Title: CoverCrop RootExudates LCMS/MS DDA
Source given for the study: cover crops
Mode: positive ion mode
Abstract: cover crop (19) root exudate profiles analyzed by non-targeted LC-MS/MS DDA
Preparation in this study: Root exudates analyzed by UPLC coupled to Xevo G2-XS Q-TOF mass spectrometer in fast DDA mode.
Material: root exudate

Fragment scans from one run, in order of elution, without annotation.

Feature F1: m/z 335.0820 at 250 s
83.0864(69)
112.1192(64)
128.0611(71)
136.0607(78)
149.0234(140)
168.1470(64)
215.0549(999)
219.1061(74)
234.1172(63)
235.1168(276)
253.1202(110)
254.1301(70)
260.1033(92)
263.1349(70)

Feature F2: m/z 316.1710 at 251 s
174.0914(857)
175.0962(86)
184.1333(249)
216.1051(292)
234.1139(676)
234.1892(99)
235.1150(175)
245.1382(235)
252.1984(999)
253.2042(165)
259.1525(113)
270.1718(95)
270.1870(239)
270.2053(861)

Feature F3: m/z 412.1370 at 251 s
105.0395(115)
120.0790(531)
120.0859(341)
146.0620(192)
149.0239(427)
185.1319(96)
207.0666(310)
248.0731(218)
265.1067(319)
266.0936(97)
312.0897(252)
330.0977(999)
330.1259(102)
331.0976(168)

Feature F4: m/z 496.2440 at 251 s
70.0671(141)
112.1118(115)
114.0665(192)
149.0199(268)
149.0307(125)
183.1499(731)
207.0593(316)
207.0686(999)
215.1156(577)
232.0731(126)
265.1091(302)
266.1141(798)
351.2047(861)
453.2162(118)

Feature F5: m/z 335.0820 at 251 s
111.0479(43)
112.1111(48)
148.0502(51)
149.0224(85)
188.1121(46)
207.0638(75)
215.0547(999)
234.1118(102)
235.1176(212)
236.1135(65)
253.0681(41)
253.1254(144)
253.1463(48)
260.1303(41)

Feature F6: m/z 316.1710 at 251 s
166.1216(103)
174.0923(999)
216.0977(157)
216.1150(144)
234.1117(452)
234.1232(101)
235.1093(114)
245.1437(248)
252.1945(300)
252.2043(290)
259.1511(98)
270.1798(85)
270.2030(502)
281.0808(92)

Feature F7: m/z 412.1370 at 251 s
86.0982(177)
105.0325(328)
112.1110(101)
120.0814(611)
146.0654(252)
149.0250(598)
157.1370(136)
207.0666(214)
248.0737(145)
250.0917(99)
265.1122(277)
266.0814(121)
312.0879(365)
330.0970(999)

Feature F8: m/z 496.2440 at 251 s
70.0678(324)
114.0660(141)
149.0257(520)
183.1514(372)
207.0665(999)
215.1061(188)
215.1178(599)
238.1212(262)
265.1093(502)
266.1127(737)
266.1249(189)
351.2037(790)
453.2012(137)
479.2452(136)

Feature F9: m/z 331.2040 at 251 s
96.0562(159)
110.0704(88)
116.0825(69)
130.1232(338)
140.1454(57)
180.1503(94)
198.1599(999)
199.1635(101)
214.1465(55)
230.1874(102)
250.1131(85)
250.1473(55)
282.1880(69)
299.2097(312)

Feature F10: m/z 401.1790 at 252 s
114.0903(50)
134.0567(73)
147.0946(58)
149.0279(54)
235.1457(494)
236.1441(55)
281.1512(999)
282.1494(64)
282.1610(115)
300.1518(61)
301.1550(67)
383.1617(57)
384.2414(56)
401.1732(121)

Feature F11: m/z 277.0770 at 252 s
120.0854(614)
132.0763(515)
137.1103(530)
148.0824(562)
149.0468(999)
149.0716(568)
149.1091(943)
152.1515(556)
190.1607(536)
195.1138(865)
201.0443(582)
231.1413(773)
231.1542(603)
259.1442(917)

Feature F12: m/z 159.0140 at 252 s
77.0391(999)
103.0513(495)
103.0615(494)
105.0302(154)
105.0370(294)
115.0549(102)
115.0610(105)
116.0637(161)
117.0690(98)
129.0698(254)
130.0625(70)
130.0747(213)
131.0706(133)
144.0578(88)

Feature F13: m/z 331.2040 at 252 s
96.0565(106)
116.0813(47)
128.0818(52)
130.1236(155)
139.0018(48)
180.1496(78)
198.1607(999)
199.1662(145)
230.1910(55)
250.1095(70)
282.1899(51)
299.1953(41)
299.2107(174)
331.2033(64)

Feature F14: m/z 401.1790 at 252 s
134.0582(87)
134.0676(68)
149.0250(118)
159.1198(64)
235.1458(364)
236.1504(76)
252.0945(86)
261.0902(78)
281.1497(999)
282.1632(67)
301.1228(73)
301.1573(80)
320.1384(75)
383.1573(68)

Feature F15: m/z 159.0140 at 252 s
77.0407(999)
91.0516(107)
91.0586(153)
103.0507(301)
103.0561(620)
104.0287(134)
105.0322(225)
105.0402(297)
115.0548(527)
116.0647(149)
129.0698(226)
130.0674(140)
131.0505(187)
133.0345(118)

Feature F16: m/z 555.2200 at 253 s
114.0669(285)
149.0254(371)
149.0324(353)
177.1049(455)
207.0665(999)
215.1171(860)
231.0634(216)
265.1092(994)
273.1212(343)
457.1848(306)
493.1532(389)
519.2023(229)
523.2166(213)
538.3231(429)

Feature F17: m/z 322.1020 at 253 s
103.0549(224)
117.0688(194)
120.0815(679)
130.0637(181)
149.0241(999)
152.0559(443)
157.0676(539)
172.0739(196)
172.0816(271)
182.0649(189)
200.0708(471)
200.0821(210)
218.0789(446)
305.1786(200)

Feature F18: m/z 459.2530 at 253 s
89.0603(824)
120.0808(363)
133.0868(404)
138.0993(363)
149.0207(322)
183.1149(629)
207.0660(999)
286.0985(324)
348.1787(424)
378.2032(432)
427.2571(615)
441.1545(453)
442.1341(377)
459.2539(705)

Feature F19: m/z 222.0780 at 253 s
107.0738(192)
115.0560(759)
121.0236(378)
139.0557(178)
140.0463(248)
143.0732(431)
147.0041(208)
149.0214(400)
151.0633(999)
151.0739(189)
152.0671(330)
179.0980(197)
204.1681(186)
222.0815(191)

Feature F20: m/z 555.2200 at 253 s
149.0270(408)
154.0679(393)
160.0777(301)
175.1192(742)
207.0597(354)
207.0665(999)
215.1165(743)
265.1106(919)
273.1171(306)
277.1534(393)
378.1483(361)
410.1671(373)
503.2397(310)
547.3748(510)

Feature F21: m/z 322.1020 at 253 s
103.0563(221)
120.0783(668)
120.0855(247)
144.0824(396)
149.0242(999)
152.0642(404)
172.0776(409)
182.0641(402)
200.0730(843)
218.0809(612)
218.0954(309)
239.1010(208)
240.1077(256)
276.1971(195)

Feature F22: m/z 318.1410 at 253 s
91.0542(151)
106.0642(104)
117.0721(95)
118.0648(265)
146.1012(158)
147.1091(122)
172.0748(221)
190.1197(80)
199.0781(110)
218.0819(999)
236.0935(809)
236.1285(111)
237.0975(82)
255.1657(98)

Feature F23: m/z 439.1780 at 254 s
70.0655(184)
70.0708(141)
84.0845(77)
149.0237(386)
149.0303(149)
183.1476(389)
189.0538(114)
207.0632(727)
208.0641(149)
229.1568(957)
229.1693(286)
230.1568(81)
265.1075(999)
358.0594(91)

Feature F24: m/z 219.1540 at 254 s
77.0412(91)
117.0672(84)
120.0818(999)
120.0914(187)
133.0289(257)
137.0663(85)
137.1082(289)
143.0737(351)
161.0263(220)
174.0755(113)
179.0342(783)
184.0872(178)
189.1006(102)
192.0825(98)

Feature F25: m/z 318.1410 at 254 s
118.0674(296)
149.0200(82)
172.0753(176)
190.0883(84)
190.1226(107)
191.1158(79)
199.0783(97)
218.0829(999)
218.1212(150)
236.0942(363)
236.1198(82)
236.1293(209)
273.1016(110)
274.1680(73)

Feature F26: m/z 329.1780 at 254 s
109.1064(332)
123.1216(253)
124.0898(326)
136.0931(286)
144.0817(397)
151.1115(285)
163.1389(312)
201.0697(293)
230.1434(264)
247.0721(459)
248.1207(367)
248.1336(702)
248.1467(410)
329.1828(999)

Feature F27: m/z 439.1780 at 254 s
70.0646(180)
149.0225(240)
158.0622(137)
183.1519(322)
189.0584(120)
207.0669(712)
208.0668(89)
211.1441(116)
215.1189(67)
229.1563(961)
265.1078(999)
266.1089(100)
357.1859(70)
439.1840(83)

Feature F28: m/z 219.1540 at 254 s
105.0415(94)
115.0529(79)
120.0822(621)
121.0806(86)
123.0411(81)
132.0861(103)
133.0263(110)
137.1113(263)
143.0710(153)
143.0777(86)
161.0235(195)
177.0178(108)
179.0342(999)
190.0783(98)

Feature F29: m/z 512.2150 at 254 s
149.0237(71)
178.1245(77)
190.1249(35)
207.0654(255)
226.1465(36)
229.1303(75)
230.1352(56)
265.1068(214)
344.1967(43)
362.1965(999)
363.2023(199)
476.2302(48)
494.2399(219)
495.2487(35)

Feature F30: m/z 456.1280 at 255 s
128.0305(24)
128.0390(34)
149.0232(295)
149.0306(110)
174.0776(318)
175.0851(34)
189.0486(26)
189.0572(57)
207.0658(999)
208.0681(67)
265.1071(755)
266.1085(66)
266.1234(29)
374.1351(42)
